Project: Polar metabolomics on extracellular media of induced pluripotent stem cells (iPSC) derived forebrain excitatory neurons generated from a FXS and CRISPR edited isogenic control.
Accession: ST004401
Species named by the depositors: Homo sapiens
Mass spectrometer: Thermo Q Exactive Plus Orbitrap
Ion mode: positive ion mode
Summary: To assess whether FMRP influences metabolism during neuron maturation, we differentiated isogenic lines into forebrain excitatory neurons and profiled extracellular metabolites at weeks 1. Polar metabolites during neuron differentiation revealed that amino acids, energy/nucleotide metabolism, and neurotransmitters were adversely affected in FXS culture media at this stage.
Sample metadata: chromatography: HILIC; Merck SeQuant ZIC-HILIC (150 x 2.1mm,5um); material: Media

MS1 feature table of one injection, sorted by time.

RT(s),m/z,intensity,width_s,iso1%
426,262.103,1.5e5,11,-
426,740.253,1.3e5,9,-
426,278.051,8.6e4,14,-
428,218.105,5.2e5,10,-
428,225.131,2.8e5,187,-
428,240.085,1.8e5,9,-
428,155.081,1.7e5,14,-
428,171.077,1.3e5,13,-
428,718.259,1.2e5,6,-
428,452.187,9.2e4,9,-
429,183.076,4.8e5,21,-
429,377.218,2.2e5,24,-
429,222.085,1.1e5,17,-
429,163.112,8.3e4,11,-
430,429.201,4.3e5,26,-
430,216.067,1.4e5,19,-
432,111.056,4.9e5,20,-
432,451.183,4.8e5,11,-
432,107.061,4.2e5,50,-
432,162.102,3.2e5,16,-
432,97.076,3.1e5,30,-
432,162.095,1.9e5,17,-
432,170.096,1.2e5,11,-
432,502.169,1.0e5,7,-
432,115.964,5.6e4,13,-
433,162.128,1.5e5,13,-
433,297.087,8.4e4,11,-
433,98.097,6.3e4,49,-
435,366.116,3.1e5,12,-
435,170.092,1.8e5,30,-
435,162.046,1.7e5,14,-
435,162.099,1.5e5,10,-
435,180.102,1.3e5,43,-
435,201.123,1.2e5,14,-
435,89.108,8.0e4,14,-
435,146.118,7.4e4,19,-
435,150.091,7.0e4,42,-
435,148.043,6.9e4,14,-
435,82.014,6.4e4,16,-
435,216.123,5.9e4,19,-
436,277.062,4.2e5,6,-
436,121.084,3.8e5,9,-
436,156.991,3.6e5,9,-
436,146.980,3.5e5,10,-
436,170.081,3.4e5,7,-
436,184.095,3.1e5,9,-
436,91.055,2.9e5,46,-
436,278.123,2.7e5,9,-
436,205.097,2.6e5,6,-
436,222.116,2.4e5,6,-
436,130.123,2.3e5,47,-
436,103.055,2.2e5,7,-
436,143.118,1.7e5,10,-
436,157.989,1.6e5,14,-
436,158.986,1.5e5,16,-
436,139.988,1.3e5,6,-
436,172.133,1.3e5,27,-
436,150.058,1.1e5,14,-
436,169.076,1.1e5,22,-
436,105.045,1.0e5,79,-
436,221.074,1.0e5,12,-
436,210.113,8.6e4,88,-
436,148.087,8.0e4,29,-
436,200.068,7.8e4,10,-
436,129.055,7.0e4,13,-
436,279.191,6.9e4,13,-
436,97.040,5.7e4,20,-
436,100.051,5.6e4,39,-
438,102.092,4.0e5,20,-
438,103.039,2.4e5,12,-
438,163.098,8.1e4,42,-
438,124.076,6.7e4,156,-
438,210.134,6.5e4,52,-
438,175.086,6.3e4,30,-
438,315.059,4.6e4,10,-
438,75.056,4.5e4,7,-
439,163.110,5.2e5,13,-
439,445.165,2.7e5,9,-
439,164.067,2.1e5,29,-
439,125.038,1.2e5,19,-
439,118.082,1.1e5,14,-
439,133.097,7.5e4,10,-
439,117.077,5.6e4,27,-
439,128.090,4.6e4,17,-
439,220.040,4.5e4,17,-
440,128.954,3.2e5,10,-
440,97.992,2.8e5,37,-
440,129.102,2.7e5,85,-
440,105.070,1.5e5,29,-
440,213.123,1.4e5,24,-
440,155.118,1.2e5,22,-
440,118.090,1.2e5,42,-
440,162.084,8.9e4,10,-
440,405.199,7.5e4,12,-
440,167.093,6.9e4,43,-
440,91.095,6.1e4,40,-
440,138.103,6.1e4,22,-
440,181.097,5.7e4,32,-
440,150.128,5.3e4,10,-
440,105.066,4.9e4,22,-
